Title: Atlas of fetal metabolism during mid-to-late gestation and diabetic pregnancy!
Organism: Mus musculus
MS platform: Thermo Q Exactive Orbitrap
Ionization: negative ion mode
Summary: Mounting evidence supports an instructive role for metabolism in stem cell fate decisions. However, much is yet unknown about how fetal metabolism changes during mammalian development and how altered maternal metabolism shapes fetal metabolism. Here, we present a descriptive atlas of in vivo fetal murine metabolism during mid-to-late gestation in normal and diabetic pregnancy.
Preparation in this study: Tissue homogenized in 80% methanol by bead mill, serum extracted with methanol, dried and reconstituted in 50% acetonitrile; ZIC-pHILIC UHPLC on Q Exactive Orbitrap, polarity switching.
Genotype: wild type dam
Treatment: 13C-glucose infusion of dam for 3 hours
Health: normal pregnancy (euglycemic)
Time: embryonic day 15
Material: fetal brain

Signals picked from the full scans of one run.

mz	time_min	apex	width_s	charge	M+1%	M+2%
398.790	18.75	1.5e5	27	-	-	-
116.953	18.75	1.1e5	14	-	-	-
344.821	18.75	8.6e4	27	-	-	-
564.717	18.75	7.6e4	14	-	-	-
404.824	18.75	7.6e4	34	-	-	-
244.930	18.75	6.6e4	34	-	-	-
400.787	18.75	5.6e4	30	-	-	-
182.936	18.75	5.5e4	151	-	-	-
602.672	18.75	5.3e4	17	-	-	-
360.834	18.75	3.5e4	24	-	-	-
100.957	18.75	3.0e4	31	-	-	-
161.002	18.75	2.8e4	37	-	-	-
306.866	18.75	2.6e4	31	-	-	-
116.943	18.81	1.6e5	27	-	-	-
442.779	18.81	1.0e5	27	-	-	-
161.956	18.81	8.6e4	31	-	-	-
580.691	18.81	8.0e4	34	-	-	-
482.733	18.81	5.5e4	30	-	-	-
160.940	18.81	5.4e4	34	-	-	-
158.948	18.81	4.8e4	34	-	-	-
542.735	18.81	4.6e4	45	-	-	-
618.645	18.81	4.2e4	24	-	-	-
504.779	18.81	3.9e4	30	-	-	-
642.691	18.81	3.8e4	24	-	-	-
680.646	18.81	3.7e4	44	-	-	-
444.777	18.81	3.6e4	20	-	-	-
116.939	18.81	3.1e4	27	-	-	-
269.879	18.81	3.0e4	24	-	-	-
536.699	18.81	2.4e4	41	-	-	-
116.078	18.81	2.2e4	390	-	-	-
644.688	18.81	2.0e4	20	-	-	-
169.122	18.81	1.7e4	24	-	-	-
238.896	18.86	1.3e5	27	-	-	-
382.842	18.86	9.7e4	27	-	-	-
160.925	18.86	7.4e4	20	-	-	-
285.853	18.86	7.0e4	30	-	-	-
658.665	18.86	6.7e4	61	-	-	-
198.874	18.86	5.4e4	27	-	-	-
100.963	18.86	5.0e4	37	-	-	-
696.620	18.86	4.3e4	58	-	-	-
284.884	18.86	3.9e4	27	-	-	-
236.821	18.86	3.8e4	27	-	-	-
582.688	18.86	3.1e4	30	-	-	-
758.620	18.86	3.1e4	54	-	-	-
114.978	18.86	3.1e4	44	-	-	-
210.880	18.86	2.7e4	27	-	-	-
622.707	18.86	2.6e4	41	-	-	-
74.972	18.86	2.6e4	27	-	-	-
163.935	18.86	2.6e4	27	-	-	-
718.601	18.86	2.5e4	48	-	-	-
220.851	18.86	2.5e4	20	-	-	-
604.735	18.86	2.3e4	20	-	-	-
720.600	18.86	2.1e4	34	-	-	-
620.644	18.86	1.9e4	45	-	-	-
125.958	18.86	1.9e4	78	-	-	-
858.509	18.86	1.5e4	58	-	-	-
458.754	18.92	2.0e5	41	-	-	-
141.972	18.92	2.0e5	34	-	-	-
177.930	18.92	1.9e5	27	-	-	-
414.764	18.92	1.9e5	45	-	-	-
116.953	18.92	1.8e5	37	-	-	-
115.974	18.92	1.8e5	30	-	-	-
496.709	18.92	1.7e5	61	-	-	-
116.962	18.92	1.6e5	37	-	-	-
116.961	18.92	1.3e5	30	-	-	-
520.753	18.92	1.1e5	41	-	-	-
422.795	18.92	1.0e5	27	-	-	-
596.665	18.92	8.9e4	51	-	-	-
498.707	18.92	7.8e4	61	-	-	-
98.947	18.92	7.8e4	24	-	-	-
116.991	18.92	7.4e4	23	-	-	-
160.941	18.92	7.4e4	34	-	-	-
160.955	18.92	7.2e4	37	-	-	-
266.009	18.92	7.0e4	92	-	-	-
460.751	18.92	6.7e4	41	-	-	-
198.911	18.92	6.6e4	24	-	-	-
538.725	18.92	6.6e4	54	-	-	-
674.638	18.92	6.3e4	58	-	-	-
236.872	18.92	6.3e4	17	-	-	-
179.909	18.92	5.5e4	27	-	-	-
203.907	18.92	5.4e4	27	-	-	-
159.964	18.92	5.3e4	27	-	-	-
620.708	18.92	4.8e4	51	-	-	-
116.951	18.92	4.8e4	27	-	-	-
432.735	18.92	4.5e4	54	-	-	-
238.883	18.92	4.5e4	23	-	-	-
116.965	18.92	4.4e4	24	-	-	-
598.663	18.92	4.2e4	58	-	-	-
97.963	18.92	4.1e4	37	-	-	-
154.935	18.92	4.1e4	23	-	-	-
182.909	18.92	4.1e4	20	-	-	-
202.900	18.92	4.1e4	27	-	-	-
376.808	18.92	4.0e4	30	-	-	-
176.937	18.92	3.8e4	27	-	-	-
280.849	18.92	3.7e4	17	-	-	-
154.920	18.92	3.6e4	20	-	-	-
219.881	18.92	3.5e4	23	-	-	-
628.663	18.92	3.3e4	20	-	-	-
158.910	18.92	3.3e4	23	-	-	-
141.953	18.92	3.2e4	34	-	-	-
440.768	18.92	2.9e4	31	-	-	-
138.990	18.92	2.9e4	20	-	-	-
138.958	18.92	2.7e4	37	-	-	-
856.512	18.92	2.7e4	37	-	-	-
144.953	18.92	2.6e4	27	-	-	-
244.892	18.92	2.5e4	20	-	-	-
617.672	18.92	2.5e4	48	-	-	-
836.528	18.92	2.3e4	51	-	-	-
240.862	18.92	2.2e4	20	-	-	-
237.133	18.92	2.1e4	268	-	-	-
180.950	18.92	2.0e4	27	-	-	-
224.882	18.92	2.0e4	13	-	-	-
540.724	18.92	2.0e4	41	-	-	-
616.673	18.92	2.0e4	51	-	-	-
240.894	18.92	1.9e4	20	-	-	-
122.023	18.92	1.7e4	44	-	-	-
874.485	18.92	1.7e4	37	-	-	-
158.968	18.92	1.4e4	27	-	-	-
474.727	18.97	1.9e5	51	-	-	-
116.953	18.97	1.8e5	20	-	-	-
97.982	18.97	1.6e5	34	-	-	-
116.924	18.97	1.6e5	17	-	-	-
536.727	18.97	1.5e5	61	-	-	-
256.868	18.97	1.3e5	24	-	-	-
240.856	18.97	1.2e5	27	-	-	-
430.737	18.97	1.1e5	51	-	-	-
360.860	18.97	1.1e5	23	-	-	-
512.682	18.97	1.0e5	61	-	-	-
134.968	18.97	1.0e5	37	-	-	-
400.813	18.97	1.0e5	20	-	-	-
558.708	18.97	9.5e4	51	1	31	41
301.826	18.97	9.0e4	31	-	-	-
232.904	18.97	8.7e4	41	-	-	-
476.725	18.97	8.3e4	54	-	-	-
174.922	18.97	7.8e4	27	-	-	-
159.005	18.97	7.2e4	34	-	-	-
72.975	18.97	6.8e4	27	-	-	-
498.771	18.97	6.6e4	20	-	-	-
416.762	18.97	6.0e4	45	-	-	-
119.000	18.97	5.8e4	31	-	-	-
392.782	18.97	5.5e4	20	-	-	-
72.952	18.97	5.2e4	31	-	-	-
340.811	18.97	5.1e4	23	-	-	-
522.751	18.97	4.9e4	30	-	-	-
676.636	18.97	4.4e4	48	1	57	84
576.680	18.97	4.4e4	48	-	-	-
154.907	18.97	4.2e4	20	-	-	-
296.822	18.97	3.5e4	20	-	-	-
598.726	18.97	3.4e4	45	-	-	-
179.928	18.97	3.3e4	27	-	-	-
134.924	18.97	3.2e4	41	-	-	-
222.019	18.97	3.1e4	89	-	-	-
401.782	18.97	3.1e4	41	-	-	-
115.015	18.97	3.0e4	31	-	-	-
154.894	18.97	2.8e4	17	-	-	-
72.960	18.97	2.8e4	44	-	-	-
500.770	18.97	2.7e4	20	-	-	-
720.664	18.97	2.6e4	41	-	-	-
357.792	18.97	2.5e4	30	-	-	-
714.592	18.97	2.5e4	44	-	-	-
154.863	18.97	2.5e4	24	-	-	-
378.767	18.97	2.3e4	24	-	-	-
497.739	18.97	2.2e4	54	-	-	-
550.721	18.97	2.1e4	17	-	-	-
362.858	18.97	1.9e4	17	-	-	-
756.556	18.97	1.8e4	41	-	-	-
233.102	18.97	1.7e4	64	-	-	-
242.894	19.03	1.5e5	27	-	-	-
574.682	19.03	8.5e4	51	-	-	-
636.683	19.03	6.8e4	54	-	-	-
116.963	19.03	6.3e4	30	-	-	-
160.927	19.03	5.6e4	17	-	-	-
72.961	19.03	5.2e4	24	-	-	-
202.916	19.03	5.1e4	41	-	-	-
160.942	19.03	5.0e4	24	-	-	-
196.924	19.03	5.0e4	31	-	-	-
72.970	19.03	4.9e4	27	-	-	-
160.953	19.03	4.5e4	41	-	-	-
150.958	19.03	4.4e4	65	-	-	-
614.636	19.03	4.2e4	38	-	-	-
638.681	19.03	4.1e4	58	-	-	-
660.663	19.03	4.0e4	54	-	-	-
577.686	19.03	3.8e4	30	-	-	-
303.824	19.03	3.1e4	23	-	-	-
586.672	19.03	3.0e4	27	-	-	-
796.576	19.03	2.9e4	48	-	-	-
834.532	19.03	2.8e4	44	-	-	-
341.818	19.03	2.8e4	27	-	-	-
508.730	19.03	2.4e4	44	-	-	-
738.637	19.03	2.3e4	41	-	-	-
818.556	19.03	2.2e4	58	-	-	-
384.840	19.03	2.2e4	20	-	-	-
566.695	19.03	2.1e4	44	-	-	-
160.957	19.03	2.1e4	37	-	-	-
736.573	19.03	2.1e4	44	-	-	-
95.994	19.03	1.9e4	27	-	-	-
524.704	19.03	1.8e4	38	-	-	-
116.945	19.08	1.7e5	27	-	-	-
116.973	19.08	1.7e5	23	-	-	-
116.924	19.08	1.4e5	34	-	-	-
172.915	19.08	1.0e5	96	-	-	-
194.948	19.08	8.0e4	65	-	-	-
514.680	19.08	5.9e4	54	-	-	-
612.638	19.08	5.3e4	54	-	-	-
634.620	19.08	4.5e4	54	-	-	-
712.594	19.08	3.3e4	48	-	-	-
734.576	19.08	3.3e4	48	-	-	-
567.694	19.08	3.2e4	34	-	-	-
650.594	19.08	2.7e4	48	-	-	-
190.890	19.08	2.5e4	34	-	-	-
552.674	19.08	2.5e4	54	-	-	-
772.531	19.08	2.2e4	44	-	-	-
525.703	19.08	2.2e4	41	-	-	-
780.601	19.08	1.9e4	48	-	-	-
686.628	19.08	1.9e4	24	-	-	-
652.592	19.08	1.7e4	44	-	-	-
234.902	19.08	1.4e4	20	-	-	-
156.938	19.14	7.8e4	102	-	-	-
182.990	19.14	5.3e4	140	-	-	-
130.973	19.14	4.0e4	41	-	-	-
698.618	19.14	2.9e4	48	-	-	-
636.651	19.14	2.5e4	44	-	-	-
585.673	19.14	2.1e4	48	-	-	-
655.628	19.14	1.9e4	34	-	-	-
850.506	19.14	1.4e4	34	-	-	-
742.644	19.14	1.4e4	24	-	-	-
116.967	19.20	5.7e4	34	-	-	-
116.948	19.20	5.2e4	48	-	-	-
516.718	19.20	2.9e4	48	-	-	-
182.955	19.26	5.7e4	65	-	-	-
182.978	19.26	3.1e4	10	-	-	-
184.951	19.31	1.9e4	21	-	-	-
160.972	19.31	1.7e4	27	-	-	-
682.644	19.31	1.4e4	14	-	-	-
116.972	19.37	7.9e4	27	-	-	-
659.664	19.43	2.1e4	27	-	-	-
178.902	19.43	1.7e4	190	-	-	-
760.619	19.43	1.5e4	17	-	-	-
514.707	19.49	1.8e4	37	-	-	-
496.752	19.54	1.4e4	37	-	-	-
534.707	19.54	1.3e4	34	-	-	-
94.969	19.54	9.8e3	37	-	-	-
172.141	19.54	9.6e3	200	-	-	-
812.550	19.54	9.6e3	13	-	-	-
182.954	19.60	5.9e4	58	-	-	-
396.794	19.60	2.0e4	44	-	-	-
537.729	19.60	1.2e4	21	-	-	-
184.951	19.65	1.9e4	55	-	-	-
470.759	19.65	1.2e4	37	-	-	-
245.976	19.65	1.0e4	210	-	-	-
306.075	19.65	9.1e3	128	-	-	-
314.849	19.71	3.8e4	75	-	-	-
458.797	19.71	1.1e4	38	-	-	-
269.053	19.71	1.1e4	31	-	-	-
436.786	19.71	9.2e3	17	-	-	-
340.828	19.77	2.0e4	71	-	-	-
392.772	19.77	1.4e4	37	-	-	-
444.778	19.77	1.0e4	24	-	-	-
294.850	19.82	2.9e4	37	-	-	-
376.797	19.82	2.9e4	37	-	-	-
182.898	19.82	2.4e4	55	-	-	-
380.820	19.82	1.9e4	34	-	-	-
498.735	19.82	1.9e4	68	-	-	-
272.836	19.82	1.7e4	41	-	-	-
403.921	19.82	1.6e4	34	-	-	-
256.895	19.82	1.3e4	37	-	-	-
303.965	19.82	1.3e4	37	-	-	-
518.732	19.82	1.1e4	41	-	-	-
270.847	19.82	9.9e3	23	-	-	-
296.848	19.82	9.7e3	20	-	-	-
183.028	19.88	4.0e4	48	-	-	-
336.807	19.88	2.1e4	34	-	-	-
442.766	19.88	2.1e4	27	-	-	-
365.965	19.88	2.0e4	48	-	-	-
182.996	19.88	2.0e4	82	-	-	-
234.902	19.88	1.1e4	13	-	-	-
354.817	19.88	1.0e4	20	-	-	-
304.868	19.94	5.2e4	28	-	-	-
254.861	19.94	4.6e4	44	-	-	-
278.876	19.94	4.6e4	28	-	-	-
298.875	19.94	4.2e4	31	-	-	-
360.823	19.94	3.1e4	31	-	-	-
266.891	19.94	1.6e4	31	-	-	-
338.843	19.94	1.4e4	28	-	-	-
185.026	19.94	1.3e4	72	-	-	-
154.060	19.94	1.3e4	193	-	-	-
280.874	19.94	1.3e4	28	-	-	-
425.902	19.94	1.2e4	14	-	-	-
192.914	19.94	1.2e4	35	-	-	-
240.882	19.94	1.1e4	17	-	-	-
387.947	19.94	1.1e4	14	-	-	-
420.812	19.94	1.0e4	14	-	-	-
362.819	19.94	1.0e4	17	-	-	-
454.786	19.94	8.5e3	14	-	-	-
312.828	19.94	8.3e3	17	-	-	-
210.925	19.99	5.2e4	38	-	-	-
382.816	19.99	4.3e4	24	-	-	-
320.832	19.99	2.3e4	31	-	-	-
426.793	19.99	1.9e4	21	-	-	-
364.847	19.99	1.7e4	24	-	-	-
324.854	19.99	1.7e4	24	-	-	-
256.862	19.99	1.6e4	28	-	-	-
482.760	19.99	1.5e4	24	-	-	-
332.864	19.99	1.5e4	28	-	-	-
343.957	19.99	1.5e4	24	-	-	-
178.932	19.99	1.0e4	45	-	-	-
202.938	19.99	8.1e3	28	-	-	-
326.850	20.05	6.9e4	28	-	-	-
216.930	20.05	5.6e4	38	-	-	-
222.909	20.05	3.1e4	31	-	-	-
366.842	20.05	2.4e4	31	-	-	-
448.787	20.05	2.3e4	28	-	-	-
306.002	20.05	1.5e4	35	-	-	-
196.930	20.05	1.4e4	38	-	-	-
187.933	20.05	1.3e4	38	-	-	-
328.848	20.05	1.2e4	21	-	-	-
466.785	20.05	1.1e4	14	-	-	-
409.929	20.05	1.1e4	28	-	-	-
282.902	20.11	3.0e4	45	-	-	-
344.849	20.11	2.8e4	35	-	-	-
250.917	20.11	2.5e4	38	-	-	-
174.917	20.11	2.0e4	42	-	-	-
240.920	20.11	1.5e4	38	-	-	-
410.820	20.11	1.3e4	35	-	-	-
322.869	20.11	1.1e4	56	-	-	-
349.991	20.11	9.4e3	66	-	-	-
388.851	20.11	9.4e3	149	-	-	-
244.904	20.17	1.0e5	45	-	-	-
238.888	20.17	5.3e4	49	-	-	-
262.902	20.17	4.7e4	42	-	-	-
270.892	20.17	3.8e4	38	-	-	-
287.991	20.17	1.8e4	35	-	-	-
432.813	20.17	1.5e4	28	-	-	-
240.888	20.17	1.3e4	59	-	-	-
330.858	20.17	1.1e4	63	-	-	-
308.881	20.17	9.2e3	31	-	-	-
371.973	20.17	9.0e3	42	-	-	-
352.839	20.17	9.0e3	31	-	-	-
280.881	20.17	8.4e3	32	-	-	-
78.957	20.23	1.8e4	237	-	-	-
304.859	20.23	1.6e4	52	-	-	-
393.955	20.23	1.4e4	49	-	-	-
292.873	20.23	1.2e4	45	-	-	-
392.832	20.23	1.1e4	80	-	-	-
246.903	20.23	1.1e4	28	-	-	-
348.872	20.23	8.4e3	56	-	-	-
310.876	20.28	4.6e4	66	-	-	-
350.868	20.28	1.8e4	45	-	-	-
327.983	20.28	1.7e4	56	-	-	-
370.850	20.28	1.6e4	39	-	-	-
310.884	20.28	9.0e3	52	-	-	-
316.878	20.28	8.1e3	63	-	-	-
288.894	20.34	2.2e4	173	-	-	-
416.839	20.34	8.5e3	73	-	-	-
178.914	20.40	9.7e3	90	-	-	-
300.915	20.46	1.6e4	152	-	-	-
442.826	20.46	8.7e3	49	-	-	-
272.921	20.46	8.5e3	49	-	-	-
460.840	20.46	8.2e3	128	-	-	-
264.907	20.57	8.1e3	104	-	-	-
505.986	20.75	1.2e4	220	-	-	-
352.892	20.75	1.1e4	149	-	-	-
320.890	20.75	8.6e3	73	-	-	-
266.928	20.80	3.1e4	159	-	-	-
118.007	20.80	1.4e4	255	-	-	-
136.960	20.80	1.2e4	156	-	-	-
182.954	20.86	5.2e4	196	-	-	-
182.991	20.86	4.1e4	45	-	-	-
234.943	20.86	4.0e4	156	-	-	-
171.959	20.86	1.4e4	131	-	-	-
234.956	20.86	1.1e4	138	-	-	-
140.976	20.92	7.9e4	183	-	-	-
178.974	20.92	2.8e4	159	-	-	-
160.963	20.92	2.2e4	159	-	-	-
182.956	21.04	5.5e4	101	-	-	-
394.846	21.04	9.4e3	62	-	-	-
174.965	21.04	8.3e3	59	-	-	-
200.956	21.10	7.7e4	159	-	-	-
123.945	21.10	2.8e4	17	-	-	-
254.930	21.10	1.9e4	145	-	-	-
184.930	21.10	1.3e4	94	-	-	-
194.951	21.15	1.1e5	166	-	-	-
76.990	21.15	1.5e4	180	-	-	-
189.957	21.15	1.3e4	159	-	-	-
122.966	21.21	1.9e5	186	-	-	-
192.974	21.21	2.5e4	149	-	-	-
158.942	21.21	2.2e4	176	-	-	-
224.914	21.21	1.8e4	176	-	-	-
276.900	21.21	1.7e4	169	-	-	-
184.951	21.21	1.6e4	155	-	-	-
300.903	21.21	1.5e4	152	-	-	-
316.891	21.21	1.4e4	176	-	-	-
182.945	21.21	1.2e4	31	-	-	-
232.936	21.21	8.9e3	152	-	-	-
120.971	21.27	1.7e5	475	-	-	-
234.925	21.33	8.1e3	117	-	-	-
268.919	21.38	1.2e4	135	-	-	-
156.947	21.38	8.9e3	128	-	-	-
298.939	21.38	8.2e3	138	-	-	-
134.984	21.44	7.2e4	163	-	-	-
